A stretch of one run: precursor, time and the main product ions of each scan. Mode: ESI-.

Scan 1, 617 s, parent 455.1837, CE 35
152.9580 (3), 173.1252 (20), 176.2248 (5), 178.8968 (2), 195.1393 (5), 208.9448 (2), 214.9874 (30), 221.2450 (8), 239.1698 (4), 257.1521 (33), 263.3175 (3), 275.1068 (100), 291.1021 (3), 348.6623 (7), 386.3323 (2), 407.6534 (2), 409.0659 (26), 410.2236 (10), 420.2029 (5), 427.7613 (3), 437.0739 (5), 438.2386 (27)

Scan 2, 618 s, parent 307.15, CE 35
100.9775 (9), 114.9612 (3), 126.0593 (3), 144.0813 (4), 145.0787 (26), 161.0015 (3), 187.1249 (23), 208.8684 (2), 217.1684 (100), 229.2694 (6), 241.1197 (8), 245.3024 (4), 247.1892 (34), 253.3012 (5), 259.0047 (14), 261.1633 (61), 262.9902 (14), 263.9568 (6), 271.1182 (8), 277.9486 (4), 289.2011 (71)

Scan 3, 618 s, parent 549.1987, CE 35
208.1075 (22), 225.1584 (6), 248.0220 (6), 267.1820 (4), 291.2716 (5), 309.1928 (59), 333.3123 (16), 351.0190 (66), 361.4343 (4), 369.2990 (100), 394.1483 (7), 403.1045 (4), 414.1945 (5), 447.2295 (3), 458.2060 (10), 459.1718 (3), 475.2999 (8), 476.0656 (4), 481.1200 (12), 485.2928 (3), 489.2701 (3), 503.1293 (96)

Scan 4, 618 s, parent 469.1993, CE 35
145.9940 (4), 156.9082 (7), 167.2116 (5), 192.0193 (16), 230.1955 (38), 236.0277 (5), 253.1633 (29), 254.2234 (16), 271.1608 (24), 272.1510 (70), 289.1824 (57), 290.1591 (100), 324.0795 (15), 377.8358 (8), 380.0541 (15), 385.8548 (12), 404.8694 (5), 407.7194 (5), 423.7705 (29), 424.4455 (21), 425.5228 (7), 452.2806 (31)

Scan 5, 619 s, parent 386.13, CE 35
161.0207 (6), 179.1890 (2), 203.1236 (3), 318.2070 (2), 340.1904 (100), 367.9983 (5), 369.1636 (4)

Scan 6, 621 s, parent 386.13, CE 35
178.9310 (2), 249.9571 (4), 279.8918 (5), 280.7567 (3), 318.0255 (3), 322.0837 (3), 340.2158 (100), 341.8722 (3)

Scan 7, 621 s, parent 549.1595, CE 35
180.9212 (3), 208.0213 (6), 227.0130 (3), 248.8288 (3), 308.9807 (37), 322.8750 (5), 329.0421 (5), 351.3575 (29), 369.2201 (28), 380.9471 (4), 397.0994 (12), 402.9982 (4), 413.1671 (3), 419.0354 (6), 464.8323 (11), 465.4595 (6), 480.9979 (21), 503.2273 (100), 504.6511 (7), 530.4654 (3)

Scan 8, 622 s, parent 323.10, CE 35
143.0439 (10), 155.0966 (11), 167.0160 (5), 169.0853 (4), 172.9855 (6), 187.0168 (12), 197.0427 (3), 223.0863 (8), 233.1987 (18), 239.1220 (51), 248.9143 (4), 254.8575 (100), 262.8044 (10), 268.0890 (3), 277.2080 (59), 279.1603 (30), 280.2000 (4), 281.3191 (4), 292.9645 (6), 294.0672 (14), 305.1462 (48), 306.1949 (12)

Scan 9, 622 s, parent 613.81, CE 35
294.8569 (7), 332.6765 (19), 361.2202 (27), 446.3833 (18), 476.7100 (17), 477.7942 (8), 528.0265 (19), 529.6083 (22), 546.0504 (17), 567.5730 (100), 568.4902 (9), 571.3040 (32), 595.7726 (31)

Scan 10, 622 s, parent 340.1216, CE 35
143.1508 (20), 144.0457 (8), 172.8253 (6), 178.8824 (22), 187.0903 (8), 189.0413 (18), 255.1736 (9), 256.8521 (100), 273.0836 (53), 280.0363 (20), 281.2047 (19), 294.8083 (8), 296.9081 (39), 306.0708 (16), 311.2901 (14), 321.2708 (8), 323.1378 (22)

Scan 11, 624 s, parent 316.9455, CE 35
112.9683 (3), 180.9163 (17), 248.9155 (100)

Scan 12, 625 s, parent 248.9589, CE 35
112.8705 (100), 180.9074 (25)

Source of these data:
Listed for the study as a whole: food metagenome, blank sample
Instrument: LTQ-FT (Thermo Fisher Scientific)
Sample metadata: organism: food metagenome; food: Liquid milk
Study: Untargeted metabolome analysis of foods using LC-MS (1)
